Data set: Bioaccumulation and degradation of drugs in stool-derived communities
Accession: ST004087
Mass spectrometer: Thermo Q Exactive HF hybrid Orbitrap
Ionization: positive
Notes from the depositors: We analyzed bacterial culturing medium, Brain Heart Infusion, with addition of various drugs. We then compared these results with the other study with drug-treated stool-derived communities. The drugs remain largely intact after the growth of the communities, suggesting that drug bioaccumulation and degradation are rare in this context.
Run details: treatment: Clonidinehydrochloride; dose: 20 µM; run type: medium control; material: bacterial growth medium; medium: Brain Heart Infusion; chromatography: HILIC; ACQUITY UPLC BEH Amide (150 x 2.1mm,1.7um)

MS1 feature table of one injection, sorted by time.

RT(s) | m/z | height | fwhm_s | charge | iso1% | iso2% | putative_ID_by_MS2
48 | 185.097 | 4.6e6 | 4 | 1 | 12 | - |
49 | 213.139 | 7.7e6 | 6 | 1 | 15 | - |
50 | 165.139 | 2.4e7 | 5 | 1 | 10 | - | C10H17N2+
50 | 191.154 | 8.8e6 | 5 | 1 | 12 | - | C12H19N2+
50 | 151.123 | 1.5e7 | 2 | - | - | - | C9H15N2+
50 | 132.102 | 9.7e6 | 3 | - | - | - |
50 | 293.113 | 6.7e6 | 4 | - | - | - |
51 | 79.022 | 1.7e8 | 4 | 1 | 3 | - |
51 | 199.123 | 9.2e6 | 6 | 1 | 14 | - | C13H15N2+
51 | 185.092 | 6.7e6 | 5 | 1 | 9 | - |
52 | 250.116 | 6.6e6 | 5 | 1 | 11 | - |
52 | 157.097 | 6.2e6 | 5 | 1 | 8 | - | C7H13N2O2+
52 | 132.102 | 9.9e6 | 2 | - | - | - |
53 | 298.097 | 8.5e7 | 6 | 1 | 12 | 4 | 5'-methylthioadenosine, C11H15N5O3S [M+H]+
53 | 228.134 | 5.9e7 | 6 | 1 | 10 | 1 | C10H18N3O3+
53 | 151.123 | 3.2e7 | 4 | 1 | 10 | - | C9H15N2+
53 | 211.108 | 1.2e7 | 6 | 1 | 10 | - | C10H15N2O3+
53 | 213.123 | 6.0e6 | 10 | 1 | 12 | - |
55 | 243.134 | 9.0e6 | 6 | 1 | 12 | - | C11H19N2O4+
55 | 79.022 | 1.1e8 | 5 | - | - | - |
55 | 262.119 | 6.2e6 | 6 | 1 | 16 | - | C13H16N3O3+
56 | 132.102 | 1.0e7 | 4 | - | - | - | C6H14NO2+
56 | 185.107 | 1.0e7 | 6 | 1 | 11 | - | C12H13N2+
56 | 186.076 | 6.2e6 | 6 | - | - | - | C8H12NO4+
56 | 61.040 | 5.1e6 | 5 | - | - | - |
56 | 124.087 | 6.7e6 | 2 | - | - | - | C6H10N3+
57 | 81.017 | 4.8e6 | 12 | - | - | - |
57 | 220.118 | 6.7e7 | 3 | 1 | 9 | - | C9H18NO5+
58 | 242.100 | 7.2e6 | 3 | 1 | 10 | - |
58 | 183.092 | 5.0e6 | 4 | - | - | - |
59 | 132.102 | 1.5e7 | 3 | - | - | - | C6H14NO2+
60 | 242.150 | 6.7e7 | 9 | 1 | 9 | 1 |
60 | 79.022 | 5.9e7 | 2 | - | - | - |
60 | 199.108 | 3.3e7 | 8 | 1 | 11 | - | C9H15N2O3+
60 | 232.016 | 1.2e7 | 4 | - | - | - |
60 | 225.123 | 1.2e7 | 10 | - | - | - | C11H17N2O3+
60 | 232.008 | 5.7e6 | 8 | - | - | - |
60 | 411.260 | 2.2e7 | 7 | 1 | 26 | 3 | C20H35N4O5+
60 | 264.132 | 1.3e7 | 8 | 1 | 12 | - |
60 | 255.006 | 6.2e6 | 5 | 1 | 9 | - |
60 | 232.032 | 4.7e6 | 3 | - | - | - |
61 | 175.108 | 9.8e6 | 6 | 1 | 8 | - |
61 | 86.097 | 5.9e6 | 14 | - | - | - |
62 | 185.092 | 1.1e7 | 6 | 1 | 9 | - | C8H13N2O3+
62 | 276.134 | 7.3e6 | 7 | 1 | 24 | - | C14H18N3O3+
62 | 230.025 | 1.3e9 | 8 | 1 | 10 | 65 |
62 | 234.019 | 1.4e8 | 8 | 1 | 9 | - |
62 | 231.022 | 1.4e7 | 8 | - | - | - |
62 | 330.202 | 1.3e7 | 11 | - | - | - | C15H28N3O5+
62 | 233.019 | 8.5e6 | 7 | - | - | - |
63 | 124.039 | 3.1e7 | 5 | 1 | 7 | - | C6H6NO2+
63 | 214.119 | 1.2e7 | 6 | 1 | 11 | - | C9H16N3O3+
63 | 232.032 | 4.9e6 | 3 | - | - | - |
64 | 427.255 | 8.0e6 | 10 | - | - | - | C20H35N4O6+
64 | 102.128 | 1.1e7 | 21 | 1 | 7 | - | C6H16N+
65 | 246.091 | 5.7e6 | 6 | - | - | - | C9H16N3O3S+
65 | 227.103 | 3.9e7 | 4 | 1 | 10 | - |
65 | 209.092 | 8.2e6 | 9 | 1 | 11 | - | C10H13N2O3+
66 | 140.082 | 7.4e6 | 6 | 1 | 6 | - | C6H10N3O+
66 | 132.102 | 1.1e7 | 5 | - | - | - |
66 | 150.077 | 6.5e6 | 6 | 1 | 7 | - |
66 | 195.149 | 5.0e6 | 7 | 1 | 14 | - | C11H19N2O+
67 | 79.022 | 6.6e7 | 10 | - | - | - |
67 | 124.087 | 8.0e6 | 12 | - | - | - | C6H10N3+
67 | 229.118 | 5.1e6 | 6 | 1 | 10 | - |
69 | 171.076 | 5.7e6 | 4 | 1 | 7 | - |
69 | 170.081 | 2.2e7 | 7 | 1 | 8 | 2 | pyridoxine, C8H11NO3 [M+H]+
69 | 178.134 | 1.0e7 | 6 | - | - | - | C10H16N3+
69 | 123.092 | 6.1e6 | 3 | - | - | - | C7H11N2+
69 | 212.103 | 6.1e7 | 7 | 1 | 10 | - | C9H14N3O3+
70 | 195.077 | 2.4e7 | 7 | 1 | 9 | - | C9H11N2O3+
70 | 226.119 | 1.7e7 | 7 | 1 | 11 | - | C10H16N3O3+
70 | 184.108 | 1.1e7 | 8 | 1 | 9 | - | C8H14N3O2+
71 | 181.097 | 7.7e6 | 9 | 1 | 11 | - | C9H13N2O2+
71 | 245.096 | 5.6e7 | 9 | 1 | 11 | 5 | C10H17N2O3S+
71 | 88.112 | 6.3e6 | 4 | - | - | - |
73 | 137.107 | 3.8e7 | 7 | 1 | 8 | - | C8H13N2+
73 | 124.087 | 9.8e6 | 10 | - | - | - | C6H10N3+
73 | 149.107 | 8.7e6 | 7 | 1 | 10 | - | C9H13N2+
73 | 123.092 | 8.4e6 | 5 | - | - | - | C7H11N2+
73 | 111.092 | 4.7e6 | 7 | - | - | - | C6H11N2+
75 | 228.134 | 7.8e6 | 9 | - | - | - | C10H18N3O3+
75 | 276.134 | 4.2e7 | 8 | 1 | 14 | - | C14H18N3O3+
75 | 259.108 | 5.0e6 | 8 | - | - | - |
76 | 86.060 | 1.0e7 | 5 | 1 | 5 | - |
76 | 147.076 | 9.8e6 | 4 | 1 | 5 | - |
78 | 206.102 | 1.4e7 | 7 | 1 | 8 | 2 | C8H16NO5+
78 | 79.022 | 5.0e7 | 4 | - | - | - |
78 | 132.102 | 9.5e6 | 10 | - | - | - |
80 | 183.113 | 6.6e6 | 13 | 1 | 9 | - |
81 | 123.092 | 2.8e7 | 8 | - | - | - | C7H11N2+
81 | 167.118 | 5.2e6 | 9 | 1 | 9 | - | C9H15N2O+
82 | 158.081 | 1.8e7 | 3 | - | - | - | C7H12NO3+
83 | 227.103 | 2.5e7 | 5 | 1 | 11 | - |
83 | 79.022 | 3.6e7 | 2 | - | - | - |
83 | 118.086 | 8.0e6 | 76 | - | - | - |
83 | 427.255 | 6.6e6 | 7 | 1 | 22 | 4 | C20H35N4O6+
84 | 135.092 | 7.7e6 | 7 | 1 | 9 | - |
85 | 234.085 | 5.7e6 | 7 | 1 | 9 | 3 | C9H13N3NaO3+
85 | 196.170 | 1.9e7 | 118 | - | - | - | C12H22NO+
85 | 198.185 | 8.1e6 | 101 | - | - | - | C12H24NO+
86 | 158.081 | 3.0e7 | 7 | 1 | 8 | - | C7H12NO3+
87 | 195.077 | 4.7e6 | 8 | 1 | 11 | - | C9H11N2O3+
87 | 79.022 | 3.4e7 | 5 | - | - | - |
88 | 212.103 | 6.5e7 | 8 | 1 | 10 | 1 | C9H14N3O3+
88 | 124.087 | 1.0e7 | 6 | - | - | - | C6H10N3+
88 | 132.102 | 8.7e6 | 3 | - | - | - |
90 | 88.112 | 1.0e7 | 6 | - | - | - | C5H14N+
91 | 132.102 | 8.2e6 | 4 | - | - | - |
92 | 184.064 | 3.2e7 | 8 | 1 | 6 | 4 | C5H14NO4S+
93 | 245.096 | 3.6e7 | 7 | 1 | 9 | 4 | C10H17N2O3S+
93 | 88.113 | 1.4e7 | 3 | - | - | - |
93 | 124.087 | 1.3e7 | 4 | 1 | 6 | - | C6H10N3+
94 | 226.119 | 1.3e7 | 7 | - | - | - | C10H16N3O3+
95 | 109.076 | 1.8e7 | 15 | 1 | 7 | - | C6H9N2+
98 | 378.189 | 1.1e7 | 4 | 1 | 16 | - |
98 | 485.261 | 9.7e6 | 4 | 1 | 25 | 4 |
98 | 102.128 | 9.6e6 | 24 | - | - | - | C6H16N+
98 | 328.187 | 9.1e6 | 6 | 1 | 18 | 3 | C15H26N3O5+
98 | 132.102 | 8.8e6 | 5 | - | - | - |
98 | 153.102 | 6.9e6 | 8 | 1 | 9 | - | C8H13N2O+
98 | 243.134 | 6.1e7 | 4 | 1 | 11 | 1 |
98 | 137.059 | 6.5e6 | 5 | 1 | 9 | - |
99 | 136.062 | 3.8e8 | 5 | 1 | 0 | - | C5H6N5+
99 | 137.065 | 2.1e7 | 5 | 1 | 2 | - |
99 | 194.165 | 7.0e6 | 6 | - | - | - | C11H20N3+
100 | 105.070 | 3.0e7 | 4 | 1 | 8 | - | C8H9+
100 | 122.097 | 2.4e7 | 5 | 1 | 8 | - |
100 | 132.102 | 8.9e6 | 14 | - | - | - |
101 | 79.022 | 3.3e7 | 10 | - | - | - |
101 | 219.080 | 1.6e7 | 5 | 1 | 8 | 5 | C8H15N2O3S+
101 | 272.100 | 1.4e7 | 3 | 1 | 9 | - |
101 | 186.087 | 4.9e6 | 4 | 1 | 7 | 7 | C7H12N3O3+
101 | 159.028 | 5.1e6 | 3 | 1 | 7 | - |
102 | 137.046 | 2.1e8 | 4 | 1 | 5 | - |
102 | 206.102 | 1.3e7 | 5 | 1 | 9 | - | C8H16NO5+
102 | 60.045 | 5.4e6 | 3 | 1 | 5 | - |
103 | 404.143 | 3.3e7 | 3 | 1 | 16 | 3 |
103 | 164.082 | 3.2e7 | 4 | 1 | 9 | - | C8H10N3O+
103 | 74.097 | 4.7e6 | 40 | 1 | 5 | - |
103 | 102.128 | 1.5e7 | 5 | - | - | - | C6H16N+
103 | 124.087 | 1.1e7 | 4 | - | - | - | C6H10N3+
103 | 200.103 | 1.0e7 | 4 | 1 | 7 | - | C8H14N3O3+
103 | 88.113 | 6.3e6 | 3 | - | - | - |
103 | 67.025 | 5.7e6 | 5 | - | - | - |
103 | 268.104 | 4.9e8 | 5 | 1 | 11 | 1 |
103 | 250.105 | 8.8e6 | 2 | 1 | 9 | - |
103 | 183.076 | 6.3e6 | 4 | 1 | 9 | - |
103 | 269.101 | 4.9e6 | 5 | - | - | - |
104 | 60.045 | 5.4e6 | 9 | - | - | - |
105 | 114.066 | 1.4e9 | 2 | 1 | 4 | - | C4H8N3O+
105 | 95.061 | 1.5e7 | 2 | 1 | 6 | - |
105 | 223.144 | 4.7e6 | 3 | 1 | 12 | - | C12H19N2O2+
105 | 227.125 | 3.1e8 | 3 | 1 | 8 | - |
105 | 228.122 | 6.9e6 | 3 | - | - | - |
105 | 381.163 | 4.9e6 | 4 | 1 | 18 | - |
106 | 214.090 | 4.2e7 | 41 | - | - | - |
106 | 79.022 | 2.5e7 | 2 | - | - | - |
106 | 115.063 | 1.5e7 | 3 | 1 | 5 | - |
106 | 117.085 | 8.8e6 | 3 | 1 | 5 | - |
106 | 102.128 | 1.7e7 | 10 | 1 | 7 | 27 | C6H16N+
106 | 129.102 | 1.6e7 | 3 | 1 | 7 | - | C6H13N2O+
106 | 86.097 | 1.1e7 | 3 | - | - | - |
106 | 172.119 | 7.7e6 | 3 | - | - | - | C6H14N5O+
106 | 99.092 | 7.1e6 | 3 | - | - | - | C5H11N2+
107 | 84.081 | 1.0e7 | 6 | 1 | 7 | - | C5H10N+
109 | 105.111 | 1.4e8 | 4 | 1 | 2 | - |
109 | 167.093 | 9.6e6 | 4 | 1 | 9 | - |
109 | 104.107 | 2.4e9 | 4 | 1 | 6 | - | C5H14NO [M]+
109 | 113.164 | 1.6e7 | 4 | 1 | 6 | - |
110 | 167.118 | 5.3e6 | 4 | 1 | 16 | - |
110 | 215.093 | 4.7e6 | 41 | - | - | - |
111 | 124.087 | 1.4e7 | 7 | 1 | 7 | - | C6H10N3+
112 | 409.245 | 5.9e6 | 4 | 1 | 22 | - | C20H33N4O5+
112 | 79.022 | 1.9e7 | 6 | - | - | - |
112 | 140.082 | 8.6e6 | 3 | 1 | 8 | - |
112 | 156.077 | 4.8e6 | 2 | 1 | 7 | - | C6H10N3O2+
113 | 194.165 | 1.8e7 | 3 | 1 | 11 | - | C11H20N3+
113 | 211.119 | 7.2e6 | 3 | 1 | 10 | - | C9H15N4O2+
113 | 88.112 | 9.4e6 | 3 | - | - | - |
113 | 132.102 | 8.6e6 | 3 | - | - | - |
113 | 602.264 | 6.7e6 | 6 | 1 | 33 | - | C29H40N5O7S+
113 | 88.076 | 5.2e6 | 4 | 1 | 5 | - |
114 | 166.072 | 1.4e7 | 2 | 1 | 7 | - |
114 | 277.118 | 1.1e7 | 4 | 1 | 15 | - |
114 | 314.171 | 7.0e6 | 4 | 1 | 15 | 2 | C14H24N3O5+
115 | 154.072 | 1.4e7 | 3 | 1 | 6 | - | C5H7N5O [M+H]+
115 | 358.270 | 8.9e6 | 3 | 1 | 19 | 2 |
115 | 340.187 | 5.5e6 | 6 | 1 | 17 | - |
115 | 79.022 | 1.8e7 | 9 | - | - | - |
115 | 292.129 | 1.2e7 | 3 | 1 | 14 | - | C14H18N3O4+
115 | 156.113 | 6.7e6 | 2 | 1 | 8 | - | C7H14N3O+
115 | 88.113 | 6.5e6 | 2 | - | - | - |
115 | 273.160 | 4.7e6 | 2 | 1 | 19 | - | C16H21N2O2+
115 | 229.118 | 7.2e7 | 5 | 1 | 10 | 1 | C10H17N2O4+
115 | 85.133 | 3.8e7 | 3 | 1 | 2 | - |
115 | 279.170 | 1.7e7 | 3 | 1 | 16 | 1 |
115 | 457.229 | 1.4e7 | 3 | 1 | 24 | 3 | C20H33N4O8+
116 | 121.065 | 7.7e6 | 2 | 1 | 8 | - | C8H9O+
116 | 174.113 | 7.5e6 | 3 | 1 | 6 | - | C8H16NO3+
117 | 316.129 | 1.8e7 | 2 | - | - | - |
118 | 376.223 | 1.2e7 | 6 | 1 | 21 | 3 |
118 | 183.113 | 1.1e7 | 3 | 1 | 9 | - |
119 | 194.165 | 1.5e7 | 2 | 1 | 11 | - | C11H20N3+
119 | 255.170 | 1.4e7 | 3 | 1 | 13 | - |
119 | 70.066 | 1.0e7 | 1 | - | - | - |
119 | 209.128 | 9.7e6 | 3 | 1 | 11 | - | C11H17N2O2+
119 | 126.066 | 5.3e6 | 2 | 1 | 5 | - |
119 | 74.072 | 3.6e7 | 2 | 1 | 2 | - |
119 | 344.254 | 1.2e7 | 5 | 1 | 19 | - |
119 | 90.092 | 4.8e6 | 3 | 1 | 6 | - |
120 | 211.144 | 7.3e6 | 4 | 1 | 12 | - |
120 | 130.098 | 2.6e8 | 3 | 1 | 0 | - | C5H12N3O+
120 | 251.150 | 2.4e8 | 2 | 1 | 13 | 1 |
120 | 70.066 | 2.5e7 | 2 | 1 | 5 | - |
120 | 131.101 | 1.4e7 | 3 | - | - | - |
120 | 289.155 | 8.5e6 | 2 | 1 | 14 | - | C16H21N2O3+
120 | 496.277 | 4.0e7 | 2 | 1 | 27 | 5 | C23H38N5O7+
120 | 112.087 | 2.8e7 | 2 | 1 | 5 | - |
120 | 127.123 | 1.6e7 | 2 | 1 | 8 | - |
120 | 84.081 | 6.5e6 | 3 | 1 | 7 | - | C5H10N+
120 | 746.420 | 4.6e6 | 2 | 1 | 38 | 11 |
121 | 317.134 | 9.2e6 | 6 | 1 | 14 | - | C13H21N2O7+
121 | 104.107 | 6.2e6 | 4 | - | - | - |
121 | 237.123 | 4.9e6 | 3 | 1 | 12 | - | C12H17N2O3+
122 | 308.172 | 1.9e7 | 3 | 1 | 15 | 2 |
122 | 245.186 | 1.4e8 | 3 | 1 | 13 | 1 | C12H25N2O3+
122 | 112.051 | 4.7e7 | 2 | 1 | 4 | - |
122 | 180.150 | 6.6e6 | 3 | 1 | 11 | - | C10H18N3+
122 | 356.229 | 5.5e6 | 2 | 1 | 19 | - |
123 | 473.276 | 3.1e7 | 3 | 1 | 27 | 5 | C25H37N4O5+
123 | 342.239 | 1.1e7 | 7 | 1 | 20 | - | diprotin A, C17H31N3O4 [M+H]+
123 | 197.128 | 5.4e6 | 3 | 1 | 10 | - | C10H17N2O2+
123 | 74.061 | 2.9e7 | 2 | 1 | 4 | - |
123 | 74.061 | 2.9e7 | 3 | 1 | 4 | - |
123 | 265.155 | 8.4e6 | 2 | 1 | 13 | - |
123 | 318.218 | 6.8e6 | 2 | 1 | 18 | - |
124 | 285.135 | 2.5e7 | 2 | 1 | 15 | - |
124 | 889.482 | 1.3e7 | 4 | 1 | 50 | 15 |
124 | 237.135 | 8.3e6 | 2 | - | - | - | C11H17N4O2+
125 | 308.172 | 1.2e7 | 3 | 1 | 14 | - |
125 | 242.114 | 5.7e6 | 2 | 1 | 11 | - | C10H16N3O4+
125 | 269.107 | 1.5e7 | 2 | 1 | 11 | 3 | C11H17N4O2S+
125 | 261.090 | 1.4e7 | 3 | 1 | 10 | 4 | C10H17N2O4S+
125 | 636.339 | 5.1e6 | 3 | 1 | 39 | 10 | C34H46N5O7+
126 | 279.170 | 2.5e7 | 2 | 1 | 15 | 2 |
126 | 330.239 | 8.0e6 | 3 | 1 | 20 | - |
126 | 318.181 | 5.5e6 | 2 | 1 | 20 | - |
126 | 427.292 | 2.5e7 | 3 | 1 | 21 | 3 | C21H39N4O5+
126 | 505.302 | 1.1e7 | 2 | 1 | 32 | 5 |
126 | 132.102 | 9.0e6 | 12 | - | - | - | C6H14NO2+
126 | 263.142 | 6.9e6 | 3 | 1 | 11 | - | C11H23N2O3S+
127 | 79.022 | 1.4e7 | 6 | - | - | - |
127 | 137.046 | 7.4e6 | 3 | 1 | 6 | - |
127 | 241.155 | 5.2e6 | 2 | 1 | 12 | - | C12H21N2O3+
127 | 230.113 | 4.9e6 | 2 | - | - | - |
127 | 160.133 | 1.6e7 | 3 | 1 | 8 | - | C8H18NO2+
127 | 661.403 | 6.0e6 | 2 | 1 | 37 | - | C32H53N8O7+
127 | 235.119 | 1.3e9 | 2 | 1 | 12 | 1 |
127 | 236.116 | 1.6e7 | 2 | - | - | - |
127 | 469.231 | 9.3e6 | 2 | 1 | 23 | - | C22H29N8O4+
128 | 237.135 | 2.3e7 | 2 | 1 | 12 | - |
128 | 132.102 | 8.4e6 | 2 | - | - | - | C6H14NO2+
128 | 627.350 | 2.2e7 | 4 | 1 | 39 | 8 |
129 | 270.192 | 7.1e7 | 3 | 1 | 13 | 1 | C12H24N5O2+
129 | 111.044 | 2.0e7 | 2 | 1 | 7 | - | C6H7O2+
129 | 60.056 | 1.4e7 | 2 | - | - | - |
129 | 116.082 | 1.1e7 | 2 | - | - | - | C4H10N3O+
130 | 146.118 | 8.7e6 | 3 | 1 | 7 | - | C7H16NO2+
130 | 328.223 | 9.3e6 | 7 | 1 | 20 | 3 |
130 | 229.097 | 4.9e6 | 2 | 1 | 14 | - |
130 | 491.287 | 3.7e7 | 3 | 1 | 26 | 5 |
130 | 439.291 | 1.8e7 | 5 | 1 | 23 | 4 | C22H39N4O5+
130 | 231.112 | 1.4e7 | 2 | 1 | 13 | - |
130 | 132.102 | 8.9e6 | 3 | - | - | - | C6H14NO2+
130 | 195.113 | 4.8e6 | 5 | - | - | - | C10H15N2O2+
131 | 316.223 | 5.3e6 | 3 | 1 | 16 | - | C15H30N3O4+
131 | 242.186 | 4.5e7 | 3 | 1 | 12 | 1 | C12H24N3O2+
132 | 152.057 | 1.2e8 | 2 | 1 | 6 | - |
132 | 397.208 | 5.2e7 | 2 | 1 | 19 | 3 | C18H29N4O6+
132 | 558.329 | 1.8e7 | 2 | 1 | 32 | 6 |
132 | 627.371 | 7.3e6 | 2 | 1 | 34 | - |
132 | 382.220 | 6.7e6 | 2 | - | - | - |
133 | 304.177 | 3.1e7 | 2 | 1 | 16 | - |
133 | 288.149 | 1.1e7 | 2 | 1 | 11 | - |
133 | 231.170 | 1.0e8 | 4 | 1 | 12 | 1 |
133 | 265.155 | 1.3e7 | 2 | 1 | 16 | - | Valylphenylalanine, C14H20N2O3 [M+H]+
133 | 530.298 | 3.8e7 | 2 | 1 | 28 | 5 | C27H40N5O6+
133 | 300.155 | 9.7e6 | 3 | 1 | 15 | - | C13H22N3O5+
133 | 132.102 | 7.9e6 | 3 | - | - | - | C6H14NO2+
134 | 212.103 | 2.4e7 | 2 | 1 | 9 | - | C9H14N3O3+
134 | 256.177 | 2.2e7 | 3 | 1 | 13 | - | C11H22N5O2+
134 | 301.129 | 9.6e6 | 2 | 1 | 15 | - | C15H17N4O3+
135 | 192.087 | 5.5e7 | 3 | 1 | 7 | 1 | C7H14NO5+
135 | 295.165 | 5.1e6 | 2 | 1 | 17 | - | C15H23N2O4+
135 | 393.223 | 8.9e6 | 4 | 1 | 15 | - | C17H33N2O8+
135 | 217.097 | 8.3e6 | 2 | 1 | 13 | - |
135 | 263.142 | 6.0e6 | 4 | - | - | - |
136 | 254.161 | 1.0e9 | 2 | 1 | 12 | 1 |
136 | 63.540 | 1.2e7 | 2 | - | - | - |
136 | 255.158 | 1.1e7 | 2 | - | - | - |
136 | 195.113 | 9.1e6 | 2 | 1 | 11 | - | C10H15N2O2+
136 | 63.541 | 7.8e6 | 2 | - | - | - |
136 | 279.137 | 5.2e6 | 2 | 1 | 10 | - | C11H23N2O4S+
136 | 209.103 | 1.0e8 | 2 | 1 | 9 | 1 | C9H13N4O2+
136 | 276.171 | 1.0e7 | 2 | 1 | 17 | - | C15H22N3O2+
137 | 129.102 | 2.5e7 | 1 | 1 | 6 | - |
137 | 328.223 | 2.3e7 | 3 | 1 | 15 | - |
137 | 385.245 | 1.1e8 | 2 | 1 | 18 | 3 | C18H33N4O5+
137 | 121.084 | 2.9e7 | 1 | 1 | 7 | - |
137 | 243.053 | 2.7e7 | 2 | 1 | 12 | 7 |
137 | 366.179 | 1.3e7 | 3 | 1 | 22 | - |
137 | 247.059 | 9.5e6 | 2 | - | - | - |
137 | 461.243 | 5.4e6 | 3 | 1 | 25 | - |
137 | 205.097 | 2.4e8 | 2 | 1 | 12 | - | Tryptophan, C11H12N2O2 [M+H]+
137 | 188.071 | 9.8e7 | 2 | 1 | 11 | - |
137 | 423.200 | 6.4e7 | 2 | 1 | 18 | 5 |
137 | 103.054 | 3.4e7 | 1 | 1 | 9 | - |
137 | 129.102 | 2.2e7 | 2 | 1 | 7 | - |
137 | 118.065 | 1.0e7 | 2 | 1 | 8 | - |
137 | 254.054 | 6.5e6 | 3 | - | - | - |
138 | 166.086 | 1.6e9 | 2 | 1 | 10 | - | Phenylalanine, C9H11NO2 [M+H]+
138 | 120.081 | 4.6e8 | 2 | 1 | 8 | - | C8H10N+
138 | 281.009 | 1.9e7 | 2 | 1 | 12 | 16 |
138 | 461.156 | 1.2e7 | 2 | 1 | 21 | 15 |
138 | 131.049 | 9.1e6 | 2 | - | - | - | C9H7O+
138 | 149.060 | 7.8e6 | 2 | 1 | 9 | - |
138 | 107.049 | 7.1e6 | 2 | 1 | 12 | - |
138 | 167.083 | 6.1e6 | 2 | - | - | - |
138 | 241.998 | 7.7e7 | 2 | 1 | 9 | 14 |
138 | 445.033 | 8.2e6 | 2 | - | - | - |
138 | 293.161 | 7.7e6 | 2 | 1 | 13 | - |
138 | 228.171 | 1.4e7 | 3 | 1 | 13 | - | C11H22N3O2+
138 | 122.925 | 1.2e7 | 2 | - | - | - |
138 | 292.117 | 1.0e7 | 2 | 1 | 9 | 7 |
139 | 86.097 | 1.7e8 | 1 | 1 | 13 | - |
139 | 208.014 | 5.6e7 | 2 | 1 | 6 | 15 |
139 | 291.975 | 6.0e6 | 2 | - | - | - |
139 | 377.064 | 4.6e6 | 2 | - | - | - |
140 | 132.102 | 1.9e9 | 2 | 1 | 7 | - | C6H14NO2+
140 | 86.097 | 3.7e8 | 2 | 1 | 6 | - |
140 | 133.099 | 8.3e6 | 2 | - | - | - |
140 | 263.139 | 9.5e6 | 3 | 1 | 15 | - |
140 | 226.155 | 1.1e8 | 2 | 1 | 12 | 1 | C11H20N3O2+
141 | 320.172 | 1.2e7 | 2 | 1 | 17 | - | C15H22N5O3+
142 | 229.155 | 1.8e8 | 2 | 1 | 11 | 1 |
142 | 267.111 | 1.4e7 | 2 | 1 | 11 | 7 |
142 | 132.102 | 1.1e9 | 2 | 1 | 8 | - | C6H14NO2+
142 | 195.088 | 1.7e7 | 2 | 1 | 10 | - | C8H11N4O2+
142 | 207.142 | 7.5e6 | 2 | 1 | 7 | - |
142 | 212.103 | 6.8e6 | 2 | - | - | - | C9H14N3O3+
142 | 302.207 | 5.7e6 | 3 | 1 | 17 | - |
142 | 340.163 | 4.7e6 | 2 | - | - | - | C14H27KN3O4+
143 | 86.097 | 3.2e8 | 2 | 1 | 6 | - |
143 | 322.055 | 1.6e7 | 2 | 1 | 9 | - | C10H13KN5O5+
143 | 148.097 | 1.5e7 | 2 | - | - | - | C6H14NO3+
143 | 69.070 | 1.2e7 | 2 | - | - | - |
143 | 322.176 | 5.7e6 | 2 | - | - | - |
143 | 284.099 | 1.8e7 | 2 | - | - | - | C10H14N5O5+
143 | 343.234 | 4.6e6 | 2 | - | - | - |
144 | 156.042 | 3.4e7 | 3 | 1 | 5 | 10 |
144 | 273.121 | 2.4e7 | 2 | 1 | 11 | 9 |
144 | 118.086 | 5.0e9 | 2 | 1 | 6 | - |
144 | 235.165 | 3.5e8 | 2 | 1 | 11 | 1 |
144 | 345.224 | 2.1e7 | 2 | 1 | 11 | - |
144 | 119.083 | 1.8e7 | 3 | - | - | - |
144 | 176.139 | 1.1e7 | 4 | - | - | - |
144 | 352.244 | 8.6e6 | 2 | - | - | - |
144 | 462.304 | 5.1e6 | 2 | - | - | - |
145 | 115.087 | 6.7e7 | 2 | 1 | 5 | - | C5H11N2O+
145 | 228.146 | 1.8e7 | 3 | 1 | 9 | - |
145 | 693.429 | 6.1e6 | 3 | 1 | 32 | - |
146 | 119.090 | 1.2e8 | 1 | 1 | 5 | - |
146 | 288.192 | 3.3e7 | 3 | 1 | 11 | - |
146 | 576.351 | 4.5e7 | 2 | 1 | 30 | 7 | C28H46N7O6+
146 | 217.155 | 3.2e7 | 2 | 1 | 12 | - |
146 | 730.359 | 2.6e7 | 2 | 1 | 40 | 13 | C35H52N7O8S+
146 | 562.291 | 1.2e7 | 2 | 1 | 29 | - | C24H44N5O8S+
146 | 838.446 | 1.7e7 | 2 | 1 | 43 | - |
147 | 150.058 | 5.2e8 | 2 | 1 | 5 | 4 | Methionine, C5H11NO2S [M+H]+
147 | 133.032 | 8.2e7 | 2 | 1 | 5 | 4 | C5H9O2S+
147 | 104.053 | 2.5e7 | 2 | 1 | 3 | 5 | C4H10NS+
147 | 158.109 | 1.3e7 | 2 | 1 | 5 | - |
147 | 239.114 | 6.4e6 | 2 | - | - | - | C10H15N4O3+
147 | 385.245 | 5.5e6 | 3 | 1 | 17 | - | C18H33N4O5+
147 | 213.123 | 5.0e6 | 3 | - | - | - |
147 | 279.134 | 4.9e6 | 4 | 1 | 16 | - |
147 | 237.123 | 1.2e7 | 2 | 1 | 12 | - | C12H17N2O3+
148 | 758.408 | 1.9e7 | 3 | 1 | 44 | 12 | C37H56N7O10+
148 | 690.359 | 8.3e6 | 2 | 1 | 31 | 12 |
148 | 332.218 | 6.9e6 | 3 | 1 | 17 | - |
148 | 619.291 | 5.4e6 | 3 | 1 | 34 | - | C29H43N6O7S+
148 | 267.134 | 5.0e6 | 2 | 1 | 12 | - | H-Thr-Phe-OH, C13H18N2O4 [M+H]+
148 | 652.403 | 9.1e7 | 2 | 1 | 37 | 8 |
148 | 138.055 | 2.8e7 | 2 | 1 | 8 | - | C7H8NO2+
148 | 144.102 | 3.8e7 | 2 | 1 | 7 | - | C7H14NO2+
149 | 146.092 | 4.3e7 | 2 | 1 | 5 | - |
149 | 674.385 | 1.8e7 | 2 | 1 | 35 | 6 |
149 | 247.111 | 1.1e7 | 2 | 1 | 10 | - |
149 | 223.108 | 7.4e6 | 2 | 1 | 11 | - |
